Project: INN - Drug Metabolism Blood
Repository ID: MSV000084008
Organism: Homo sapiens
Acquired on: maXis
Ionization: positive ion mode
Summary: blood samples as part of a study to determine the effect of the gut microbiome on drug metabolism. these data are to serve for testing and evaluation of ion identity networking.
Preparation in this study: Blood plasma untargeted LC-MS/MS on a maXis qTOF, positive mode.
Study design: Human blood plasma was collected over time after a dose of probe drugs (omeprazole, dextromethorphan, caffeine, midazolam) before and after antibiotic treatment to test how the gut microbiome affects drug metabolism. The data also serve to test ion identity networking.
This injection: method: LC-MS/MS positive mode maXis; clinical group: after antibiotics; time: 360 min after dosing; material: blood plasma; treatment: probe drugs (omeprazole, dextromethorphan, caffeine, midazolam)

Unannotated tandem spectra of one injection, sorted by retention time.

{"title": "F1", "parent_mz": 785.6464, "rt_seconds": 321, "peak_list": [[184.0745,100],[185.0856,5],[186.0884,4],[242.9954,3],[279.2177,3],[313.7689,3],[368.7519,3],[439.2528,3],[491.3813,2],[551.4166,2],[600.0999,3],[617.1367,3],[621.5626,2],[630.5507,2],[660.8718,2],[698.8455,2],[709.5106,2],[742.0679,2],[745.1990,2],[781.6158,2],[785.6498,15]]}

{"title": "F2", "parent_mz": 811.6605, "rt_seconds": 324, "peak_list": [[86.0943,2],[119.0114,3],[120.1534,3],[164.0820,2],[184.0749,100],[185.0785,13],[328.3325,2],[396.1351,2],[457.0374,2],[461.7657,2],[473.0897,2],[642.0120,3],[695.0699,3],[725.0359,2],[730.5909,3],[749.5654,3],[811.6628,31]]}

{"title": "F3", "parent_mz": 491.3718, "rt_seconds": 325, "peak_list": [[97.0673,7],[209.1216,7],[269.1440,6],[280.9361,7],[298.0448,5],[309.2142,6],[314.2719,6],[320.2646,7],[320.8540,7],[327.9228,5],[339.2223,6],[342.3042,5],[345.9719,5],[393.2276,5],[402.7239,5],[411.3309,7],[413.3839,5],[417.9085,5],[489.2574,9],[489.3500,23],[489.3974,7],[491.3683,100]]}

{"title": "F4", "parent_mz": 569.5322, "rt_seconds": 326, "peak_list": [[100.1204,1],[113.0790,1],[117.0719,1],[223.8838,1],[239.2425,2],[299.2473,1],[300.2235,1],[300.3076,1],[311.3185,2],[313.2944,2],[317.2537,3],[331.2957,1],[333.3835,1],[401.1383,2],[525.3117,2],[527.3184,1],[551.4810,1],[551.5225,5],[552.5273,3],[553.4821,1],[567.3966,3],[569.5331,100]]}

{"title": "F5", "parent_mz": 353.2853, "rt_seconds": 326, "peak_list": [[95.0832,4],[99.1201,4],[116.9713,3],[117.0757,4],[145.0164,4],[153.1648,3],[155.0274,4],[157.1064,3],[158.9814,4],[209.0749,3],[211.0847,6],[261.1530,5],[290.8073,4],[295.2498,3],[307.2597,3],[313.1390,9],[331.1738,5],[331.3045,26],[332.3248,4],[349.1833,8],[351.2722,8],[353.2823,100]]}

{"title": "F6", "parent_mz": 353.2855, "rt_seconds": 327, "peak_list": [[95.0861,4],[107.0527,4],[115.0581,4],[137.1342,5],[159.9872,4],[172.9867,5],[173.0093,4],[177.0070,6],[261.2293,4],[284.8548,4],[313.1660,7],[313.2950,10],[314.3026,4],[331.1870,15],[331.3054,46],[332.3032,4],[333.3130,6],[349.1858,5],[349.3222,4],[351.1782,4],[351.2140,5],[353.2841,100]]}

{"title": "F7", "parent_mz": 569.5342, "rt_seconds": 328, "peak_list": [[125.1363,1],[182.1050,1],[236.2490,2],[239.2373,3],[248.1735,2],[284.2987,2],[309.3330,1],[311.3172,2],[314.2389,1],[317.2574,1],[331.3062,3],[333.1789,2],[391.3456,2],[401.1348,1],[498.0588,1],[521.7004,1],[531.4365,1],[551.5129,4],[558.0601,2],[566.3842,2],[567.4073,3],[569.5331,100]]}

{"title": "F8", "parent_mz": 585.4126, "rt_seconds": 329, "peak_list": [[80.9484,18],[124.0913,18],[195.1356,15],[255.0734,23],[339.2467,15],[347.1619,15],[361.2364,100],[362.2361,26],[363.2473,28],[364.2415,18],[385.2747,15],[388.2308,17],[402.2804,14],[404.2297,14],[406.3818,14],[413.1310,15],[415.3060,19],[421.2835,18],[569.5322,14],[583.2659,40],[583.3856,43],[585.4180,78]]}

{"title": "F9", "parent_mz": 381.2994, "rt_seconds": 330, "peak_list": [[83.0867,8],[169.0183,7],[179.0680,9],[184.0758,6],[199.0085,6],[199.0293,8],[201.0106,8],[225.0287,8],[237.2627,8],[338.3420,21],[339.1824,11],[339.3137,7],[340.1765,6],[340.9656,6],[342.1898,7],[357.1912,9],[361.3298,9],[373.9868,9],[377.9268,9],[379.2607,11],[379.3472,7],[381.2961,100]]}

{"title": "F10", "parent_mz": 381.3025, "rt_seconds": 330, "peak_list": [[86.0961,15],[137.1317,7],[147.0873,7],[174.9958,8],[181.0548,8],[184.8933,12],[206.8865,10],[233.8987,8],[236.9021,9],[282.0143,8],[307.3126,10],[321.3061,13],[329.1602,8],[336.1498,9],[337.1224,13],[338.3491,28],[339.1878,8],[357.1965,15],[357.9975,10],[359.1911,10],[364.2886,8],[381.3031,100]]}

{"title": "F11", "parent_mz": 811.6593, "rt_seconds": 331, "peak_list": [[121.1036,3],[125.0002,2],[161.0757,2],[184.0745,100],[185.0779,3],[187.0742,2],[328.9968,2],[381.2980,2],[418.7193,2],[437.1974,2],[589.9038,2],[605.5457,3],[625.5370,2],[654.8820,2],[748.5759,3],[752.5308,3],[807.5239,2],[808.6547,2],[811.6650,22]]}

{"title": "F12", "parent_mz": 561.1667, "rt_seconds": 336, "peak_list": [[124.1188,14],[157.9947,14],[203.0175,14],[211.0254,15],[252.8753,13],[256.2635,13],[282.2836,17],[283.0728,14],[283.1929,42],[299.2991,14],[324.7802,15],[339.2533,100],[341.3084,26],[350.2896,13],[479.2556,14],[485.1656,14],[489.1264,14],[513.1423,19],[558.4697,21],[559.1389,24],[559.3563,14],[559.5069,30]]}

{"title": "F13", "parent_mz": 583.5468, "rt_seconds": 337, "peak_list": [[117.0359,12],[152.1546,10],[161.1346,9],[189.0064,9],[189.1152,9],[285.0901,10],[285.8196,10],[300.1397,15],[313.1272,10],[331.2571,10],[342.1576,10],[361.2361,14],[364.2236,11],[385.2376,20],[397.2720,9],[403.2470,11],[448.2211,10],[455.2500,10],[528.9850,12],[559.3553,10],[565.5314,17],[583.5414,100]]}

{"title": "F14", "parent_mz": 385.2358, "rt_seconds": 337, "peak_list": [[90.9758,13],[118.0850,7],[143.0097,6],[171.0065,12],[184.0766,13],[239.1790,7],[251.9116,11],[253.0887,8],[269.8737,10],[273.2449,10],[274.0268,12],[323.1236,9],[338.3527,22],[354.2134,5],[382.3003,7],[383.2653,23],[383.3257,17],[385.2359,100]]}

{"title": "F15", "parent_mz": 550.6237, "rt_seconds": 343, "peak_list": [[184.8914,4],[204.1862,5],[209.1199,6],[242.8472,5],[243.0911,4],[249.1778,5],[269.1415,5],[271.1262,4],[271.8789,4],[291.2354,4],[295.0570,4],[316.2839,4],[342.8053,4],[365.0916,5],[381.3040,7],[433.3303,4],[436.2143,4],[467.2936,4],[471.2947,4],[533.3890,4],[547.4286,4],[550.6297,100]]}

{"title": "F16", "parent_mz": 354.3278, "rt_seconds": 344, "peak_list": [[77.0051,12],[79.0008,4],[85.0466,4],[111.0953,5],[113.0808,4],[129.0756,9],[132.0876,9],[135.0885,8],[145.1043,4],[145.1208,5],[161.1366,5],[231.2099,4],[295.2893,6],[312.1241,6],[313.2926,14],[331.2428,4],[331.3068,100],[333.2751,3],[336.0641,6],[350.3327,5],[351.8430,3],[354.3233,31]]}

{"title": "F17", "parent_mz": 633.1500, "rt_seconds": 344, "peak_list": [[190.9976,2],[223.0646,7],[224.0683,2],[225.0659,4],[268.8200,2],[281.0507,3],[301.0605,4],[305.0471,3],[333.4107,3],[341.0210,3],[356.0709,2],[357.0732,2],[371.0970,4],[372.0863,3],[373.1042,7],[375.0965,3],[431.0907,4],[447.1207,4],[489.3342,2],[590.2227,2],[631.4501,5],[633.1502,100]]}

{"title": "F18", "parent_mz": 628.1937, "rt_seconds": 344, "peak_list": [[223.0668,63],[225.0379,17],[253.1476,13],[259.1370,11],[281.0537,23],[283.0576,12],[285.0068,16],[297.0905,17],[298.0865,23],[299.0645,18],[343.0948,20],[355.0716,95],[356.0731,28],[357.0744,29],[359.0281,33],[360.0267,11],[371.1045,100],[372.1056,38],[373.0980,34],[406.7826,11],[429.0879,12],[430.0859,16]]}

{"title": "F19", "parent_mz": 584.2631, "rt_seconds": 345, "peak_list": [[211.0885,2],[227.1174,3],[239.1162,2],[271.1092,3],[271.1458,4],[286.1324,27],[287.1359,5],[297.1239,7],[299.1405,100],[300.1444,23],[301.1449,3],[582.2479,3],[584.2637,32]]}

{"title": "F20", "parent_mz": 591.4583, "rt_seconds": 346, "peak_list": [[173.0558,3],[173.1335,3],[203.1264,4],[300.1438,4],[301.1436,5],[306.0965,12],[307.2620,58],[308.2677,14],[309.2840,3],[311.2124,6],[325.2807,3],[339.2533,39],[340.2578,12],[355.0760,6],[391.3635,5],[417.3411,3],[435.3429,5],[559.4681,5],[588.5545,24],[589.4401,20],[589.5562,8],[591.4581,100]]}

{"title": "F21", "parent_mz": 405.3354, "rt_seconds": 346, "peak_list": [[95.0910,4],[190.0380,2],[209.9827,4],[291.1429,4],[291.2260,3],[347.2979,5],[360.3207,8],[364.9117,2],[385.3271,3],[396.2382,3],[402.9704,3],[403.1383,3],[403.1648,3],[405.3361,100]]}

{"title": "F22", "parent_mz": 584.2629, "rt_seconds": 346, "peak_list": [[286.1333,15],[287.1362,3],[297.1244,5],[299.1406,100],[300.1441,17],[582.2506,2],[584.2631,33]]}

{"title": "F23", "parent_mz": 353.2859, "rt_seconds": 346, "peak_list": [[123.0440,4],[125.0223,4],[192.1037,2],[193.0818,3],[221.1180,3],[270.1122,4],[279.1667,4],[292.1568,2],[293.2603,3],[313.2918,6],[314.2980,6],[331.3115,4],[332.3137,3],[351.1401,3],[351.2152,4],[351.2642,4],[351.2973,3],[353.2848,100]]}

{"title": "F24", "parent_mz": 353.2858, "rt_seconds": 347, "peak_list": [[95.0106,3],[99.0627,5],[127.0933,2],[135.0853,3],[139.0959,3],[250.1866,3],[251.1361,3],[307.2262,3],[308.9055,5],[310.3068,3],[313.2967,13],[329.3195,2],[331.2989,3],[335.2131,3],[349.3132,3],[351.2105,6],[351.2441,2],[353.2843,100]]}

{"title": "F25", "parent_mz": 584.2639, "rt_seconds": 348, "peak_list": [[227.1195,2],[286.1326,20],[287.1362,4],[297.1248,6],[299.1406,100],[300.1432,18],[301.1461,2],[582.2479,3],[584.2631,46]]}

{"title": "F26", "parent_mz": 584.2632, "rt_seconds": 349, "peak_list": [[227.1185,2],[286.1331,19],[287.1360,5],[297.1255,4],[299.1407,100],[300.1438,20],[582.2497,3],[584.2628,52]]}

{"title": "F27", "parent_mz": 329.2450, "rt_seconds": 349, "peak_list": [[123.0762,8],[155.1689,8],[157.0840,9],[197.0827,5],[204.8393,10],[220.9686,9],[247.8869,9],[263.8853,7],[267.8535,5],[285.2746,11],[286.2802,11],[327.1034,8],[329.2425,100]]}

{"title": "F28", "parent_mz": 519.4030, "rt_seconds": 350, "peak_list": [[117.0920,3],[218.9281,3],[239.1643,50],[240.1713,6],[247.2448,3],[286.9496,3],[303.2291,10],[304.2288,5],[323.2466,3],[348.0009,4],[349.2852,3],[361.0255,3],[381.2112,3],[482.1642,3],[487.4229,3],[493.1554,3],[495.1202,3],[495.1618,5],[513.0883,3],[517.0588,3],[517.3853,9],[519.4019,100]]}

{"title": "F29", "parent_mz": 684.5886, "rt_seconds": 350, "peak_list": [[197.0886,4],[198.1798,5],[285.2560,7],[290.2158,5],[299.1461,6],[353.2851,100],[354.2854,25],[355.2922,8],[381.3849,4],[394.3085,4],[401.0127,5],[428.2928,9],[447.2377,5],[485.8567,6],[519.3984,9],[562.9656,6],[602.3787,5],[641.1891,11],[643.6052,6],[644.1942,7],[651.2296,5],[681.5515,5]]}

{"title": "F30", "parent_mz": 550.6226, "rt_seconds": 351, "peak_list": [[208.1098,7],[228.1280,6],[248.9724,5],[281.2892,5],[298.3508,9],[315.1721,6],[320.1390,6],[382.9648,5],[383.1866,5],[406.3813,9],[412.3094,7],[423.4062,5],[458.6595,6],[490.2755,5],[510.8002,5],[527.1229,8],[531.4372,5],[547.3250,7],[547.3931,7],[547.4650,9],[548.4252,11],[550.6296,100]]}

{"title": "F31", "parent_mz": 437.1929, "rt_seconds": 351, "peak_list": [[85.1009,12],[123.0389,6],[155.0175,8],[175.0353,11],[198.9199,10],[215.0403,8],[249.0079,8],[271.1040,7],[301.9995,11],[302.7883,6],[303.8336,9],[305.1329,9],[326.9572,9],[339.0873,8],[403.3713,10],[411.8069,7],[417.3717,6],[435.1308,6],[435.2204,12],[435.3070,7],[435.4056,7],[437.1966,100]]}

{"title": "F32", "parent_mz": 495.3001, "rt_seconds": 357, "peak_list": [[117.9589,5],[137.0561,5],[180.9155,3],[185.8877,5],[194.9633,4],[215.7872,4],[224.8851,5],[282.8264,7],[284.8206,13],[295.1618,3],[307.1083,3],[336.8069,7],[356.2056,4],[378.8269,5],[414.0871,4],[414.2638,4],[415.3986,4],[432.7502,4],[480.4463,4],[489.8135,3],[493.4167,4],[495.2994,100]]}

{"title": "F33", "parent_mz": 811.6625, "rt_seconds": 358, "peak_list": [[139.1114,4],[166.0599,3],[184.0058,4],[184.0742,100],[185.0771,11],[219.9106,4],[220.2174,4],[227.8666,3],[267.1172,4],[423.3340,4],[473.2815,3],[519.2637,3],[530.3587,3],[625.5542,5],[628.5311,4],[736.8786,4],[748.5457,5],[751.5353,4],[753.4838,3],[778.3351,4],[808.5994,6],[811.6696,22]]}

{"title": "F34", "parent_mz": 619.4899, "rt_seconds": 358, "peak_list": [[227.9675,3],[274.9320,6],[284.8186,3],[287.9467,5],[289.9398,9],[290.9237,4],[329.9580,5],[337.2277,4],[339.2538,18],[340.2504,5],[414.9616,5],[417.6819,3],[442.7739,3],[471.0526,3],[475.9952,7],[477.9899,7],[540.0010,14],[558.0192,7],[559.0210,5],[616.4529,3],[617.4849,23],[619.4914,100]]}

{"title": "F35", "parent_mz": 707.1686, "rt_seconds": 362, "peak_list": [[168.9010,4],[216.9223,4],[223.0676,4],[226.0650,4],[284.8286,4],[300.0552,4],[314.8602,3],[342.0214,3],[356.0675,4],[357.0745,4],[362.7654,3],[369.3481,4],[402.1090,3],[431.0884,7],[446.0124,5],[447.1188,6],[524.4553,5],[539.4438,3],[639.7328,4],[644.9823,4],[705.4094,3],[707.1706,100]]}

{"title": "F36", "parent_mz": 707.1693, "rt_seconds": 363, "peak_list": [[80.9472,3],[89.0737,2],[238.9028,2],[284.8121,2],[285.0125,2],[302.8231,4],[324.8702,3],[329.9024,2],[342.7754,4],[355.0721,2],[357.0745,7],[361.0450,3],[371.1036,4],[373.0943,4],[373.2974,2],[445.1225,3],[447.1285,3],[447.7409,2],[521.1355,2],[675.5463,2],[680.9237,2],[707.1671,100]]}

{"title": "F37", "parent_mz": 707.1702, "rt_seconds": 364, "peak_list": [[167.0577,3],[190.9000,3],[225.0055,3],[284.8155,4],[324.8026,2],[356.0750,4],[367.8663,3],[369.3437,3],[371.1049,3],[372.0620,2],[373.0808,3],[409.1465,2],[432.0865,2],[447.1073,7],[448.1189,3],[471.1835,2],[540.9044,2],[622.9291,3],[629.3532,2],[695.2475,3],[703.5580,7],[707.1650,100]]}

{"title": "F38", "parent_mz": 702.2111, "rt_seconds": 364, "peak_list": [[80.9473,15],[163.9060,19],[165.0740,15],[184.8939,15],[208.0313,17],[208.9579,17],[226.9491,21],[281.0529,30],[293.1903,20],[299.0583,25],[341.0196,37],[355.0702,29],[356.0699,16],[359.0347,25],[369.2802,21],[371.1053,100],[372.1173,29],[373.0825,20],[430.0850,20],[445.1208,75],[447.1167,16],[585.4170,17]]}

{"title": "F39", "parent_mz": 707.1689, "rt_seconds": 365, "peak_list": [[115.0561,8],[164.9269,5],[199.9176,6],[206.9044,8],[291.1544,7],[309.2753,7],[356.0641,7],[369.3593,5],[371.2881,6],[373.1088,10],[430.1008,5],[430.1371,5],[433.3527,6],[476.8442,5],[503.8961,7],[523.0795,5],[539.0378,6],[607.4071,6],[632.5916,7],[662.9668,6],[705.5287,5],[707.1702,100]]}

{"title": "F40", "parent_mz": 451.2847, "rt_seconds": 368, "peak_list": [[90.9757,11],[153.0000,12],[155.0374,13],[156.9904,18],[170.9945,11],[187.0334,11],[203.0377,14],[213.0466,19],[284.8128,13],[302.8372,12],[307.1592,15],[368.9318,11],[370.2403,19],[371.2282,17],[387.2436,100],[389.2392,19],[405.2559,37],[423.2592,14],[449.1927,16],[449.2630,18],[449.2912,12],[449.3656,22]]}

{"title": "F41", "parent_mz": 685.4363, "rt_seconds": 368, "peak_list": [[184.8900,8],[190.9054,7],[254.8241,6],[266.9596,6],[273.2267,5],[280.8763,7],[289.0703,6],[294.9543,7],[297.0776,5],[333.2821,8],[341.0190,7],[346.7624,7],[358.8162,6],[433.2748,6],[510.7343,5],[513.6525,7],[535.3751,6],[583.2292,5],[617.1149,5],[653.6512,6],[683.4751,7],[685.4290,100]]}

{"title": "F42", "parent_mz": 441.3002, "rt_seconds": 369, "peak_list": [[80.9463,12],[140.0674,12],[182.8984,6],[184.8878,8],[196.9556,6],[219.1729,12],[235.0057,10],[237.1035,12],[263.8986,7],[311.1486,6],[315.1429,10],[357.2810,7],[439.1680,11],[439.2426,13],[441.3002,100]]}

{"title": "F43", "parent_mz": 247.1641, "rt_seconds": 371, "peak_list": [[107.0524,2],[121.1064,2],[124.0877,100],[125.0887,6],[125.8729,2],[148.0849,4],[206.1432,13],[235.9000,4]]}

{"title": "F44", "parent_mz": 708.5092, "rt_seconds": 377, "peak_list": [[80.9458,12],[202.8642,9],[212.8192,9],[284.9068,9],[369.8018,9],[371.1327,9],[383.1421,17],[404.7355,11],[439.2154,16],[469.7343,10],[495.2625,14],[505.3120,12],[539.7189,9],[551.3470,12],[552.3405,13],[607.3925,42],[608.4001,14],[609.3793,10],[610.3982,11],[663.4539,100],[664.4627,25],[665.4502,27]]}

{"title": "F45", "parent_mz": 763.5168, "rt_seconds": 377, "peak_list": [[101.0717,100],[102.0760,13],[184.0770,38],[284.7696,8],[284.8153,12],[286.1011,11],[299.9392,9],[317.2029,9],[338.2049,8],[389.8332,9],[421.7801,7],[429.7414,7],[477.8176,9],[506.6763,8],[536.1892,8],[546.4965,8],[559.5344,7],[599.0013,8],[624.4357,8],[719.1236,8],[760.2346,7],[763.5192,14]]}

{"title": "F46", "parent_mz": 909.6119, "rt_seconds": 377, "peak_list": [[115.9635,11],[124.0891,26],[247.1686,100],[248.1716,19],[265.9897,10],[267.2735,13],[349.1263,9],[386.6907,9],[409.9705,10],[425.3387,9],[432.6718,9],[507.7131,13],[508.6959,10],[566.8105,10],[574.6950,21],[686.4560,20],[687.3210,10],[693.4919,10],[694.4526,11],[695.5475,13],[773.3522,10],[866.3057,11]]}

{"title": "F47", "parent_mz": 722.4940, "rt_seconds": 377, "peak_list": [[190.9057,2],[496.2771,2],[508.7907,2],[551.3320,9],[607.3918,11],[608.3887,5],[663.4480,14],[664.4566,2],[685.4336,100],[686.4431,31],[687.4449,3]]}

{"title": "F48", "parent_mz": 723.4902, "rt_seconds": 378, "peak_list": [[495.2574,2],[551.3359,4],[607.3847,7],[663.4576,12],[664.4477,4],[685.4332,100],[686.4374,38],[687.4329,3]]}

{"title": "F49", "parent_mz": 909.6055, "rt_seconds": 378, "peak_list": [[124.0880,21],[137.0932,6],[244.2197,5],[245.1219,8],[247.1687,100],[247.8954,5],[248.1749,19],[299.8297,7],[301.7906,6],[315.1972,6],[352.8012,5],[369.8900,5],[407.9814,6],[446.7043,5],[514.9775,6],[620.5393,7],[628.5809,5],[686.4457,5],[741.6010,5],[766.3810,7],[869.0175,5],[871.0025,5]]}

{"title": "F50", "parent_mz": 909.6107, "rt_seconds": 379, "peak_list": [[216.9267,23],[247.1674,100],[248.1720,46],[249.1789,17],[305.0924,11],[305.9807,11],[347.8497,10],[365.8573,11],[391.7661,10],[403.7709,16],[405.2681,13],[437.2013,14],[509.8646,11],[559.5048,11],[628.3227,10],[643.4449,13],[652.6823,13],[671.0248,14],[685.4347,20],[686.4468,16],[867.2760,11],[868.3309,16]]}

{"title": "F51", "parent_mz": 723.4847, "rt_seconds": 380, "peak_list": [[496.2700,2],[551.3378,3],[607.3882,4],[663.4532,13],[664.4511,5],[685.4361,100],[686.4375,27],[687.4355,2]]}

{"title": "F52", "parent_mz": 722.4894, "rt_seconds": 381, "peak_list": [[495.2676,8],[496.2855,3],[551.3307,5],[607.3898,4],[663.4490,20],[664.4563,5],[685.4350,100],[686.4404,20],[687.4409,3]]}

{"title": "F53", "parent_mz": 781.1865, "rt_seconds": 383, "peak_list": [[116.1059,9],[124.0902,17],[149.0460,10],[184.0760,25],[184.8877,9],[208.0285,9],[208.9161,13],[284.8130,21],[297.0844,11],[329.2514,8],[356.0757,16],[359.0237,11],[371.1139,17],[402.7364,13],[414.8769,10],[439.2623,9],[588.7897,10],[599.5257,9],[615.4676,9],[663.4520,11],[707.4760,10],[781.1934,100]]}

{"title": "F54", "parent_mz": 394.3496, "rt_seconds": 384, "peak_list": [[80.9477,35],[82.9466,14],[90.9764,25],[107.9671,12],[108.9599,7],[145.9704,8],[158.9661,41],[184.0777,22],[190.9091,7],[196.9958,8],[212.9035,8],[222.8426,7],[225.0960,8],[226.9545,10],[273.1833,9],[331.1788,9],[347.3757,8],[349.1920,24],[350.1988,8],[373.8152,7],[374.8571,9],[394.3512,100]]}

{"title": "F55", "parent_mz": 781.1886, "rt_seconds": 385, "peak_list": [[116.1084,4],[124.0858,5],[146.8806,4],[184.0760,19],[207.0316,4],[247.1549,5],[278.8177,4],[286.1010,5],[298.0894,5],[316.9028,4],[355.0722,9],[358.0718,5],[359.0326,6],[371.1072,6],[373.1042,12],[446.1212,4],[447.1209,5],[449.3835,5],[519.1572,5],[546.6292,4],[663.4517,4],[781.1889,100]]}

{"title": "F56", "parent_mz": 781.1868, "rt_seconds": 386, "peak_list": [[107.9658,6],[124.0877,8],[184.0753,18],[342.7694,5],[343.0191,6],[356.0772,11],[371.1039,8],[372.1152,8],[373.1091,5],[374.0905,6],[405.0126,6],[431.0127,6],[445.1230,6],[446.9264,6],[504.1065,6],[505.1150,8],[511.5287,7],[513.2587,6],[637.5760,6],[745.1990,6],[779.3109,10],[781.1818,100]]}

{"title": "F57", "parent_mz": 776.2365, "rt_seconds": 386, "peak_list": [[190.9014,37],[223.0643,46],[268.9998,29],[276.8842,29],[281.0519,32],[299.0650,84],[341.0221,51],[355.0726,100],[359.0348,23],[371.1097,92],[372.1053,31],[373.0889,25],[383.2180,26],[401.1419,24],[429.0766,31],[430.0756,52],[435.0889,40],[442.3234,36],[503.1033,24],[520.2505,24],[597.1905,27],[773.4045,27]]}

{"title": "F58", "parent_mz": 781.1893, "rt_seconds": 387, "peak_list": [[82.9458,7],[124.0630,8],[133.9853,9],[184.0768,34],[184.8879,9],[239.0975,7],[268.8268,7],[269.1478,8],[282.0504,7],[285.0123,7],[300.0648,11],[371.1036,7],[374.1236,8],[386.7720,7],[400.7403,7],[443.8014,9],[445.1267,7],[448.1010,8],[522.7662,7],[607.3974,7],[736.9725,7],[781.1868,100]]}

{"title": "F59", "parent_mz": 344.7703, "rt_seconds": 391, "peak_list": [[80.9474,100],[82.9443,33],[90.9799,12],[107.9618,22],[137.1312,8],[139.0165,10],[140.9752,11],[163.1525,8],[179.0416,10],[184.8938,13],[196.0274,11],[203.0405,11],[205.0116,9],[208.9078,9],[234.1571,9],[255.9025,8],[257.9342,10],[284.8167,33],[304.9068,10],[342.2625,9],[343.1359,18],[343.1759,14]]}

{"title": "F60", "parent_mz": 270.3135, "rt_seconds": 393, "peak_list": [[82.9460,5],[270.3159,100]]}

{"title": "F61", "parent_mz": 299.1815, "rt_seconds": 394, "peak_list": [[82.9451,10],[90.9771,13],[130.9662,10],[136.1213,10],[174.0416,7],[175.0119,6],[200.9811,9],[233.9238,9],[252.8754,9],[255.1386,10],[256.2672,6],[299.1837,100]]}

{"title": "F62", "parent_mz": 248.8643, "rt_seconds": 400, "peak_list": [[80.9353,7],[80.9474,5],[124.0863,100],[125.0881,20],[189.1056,8],[247.1706,12]]}

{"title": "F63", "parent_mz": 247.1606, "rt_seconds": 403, "peak_list": [[80.9482,10],[124.0880,100],[125.0914,13],[135.9716,3],[148.0868,3],[165.1138,6],[189.1141,5],[204.8687,4],[206.1456,7],[207.1461,3],[212.8780,5],[235.8918,3],[240.8792,3]]}
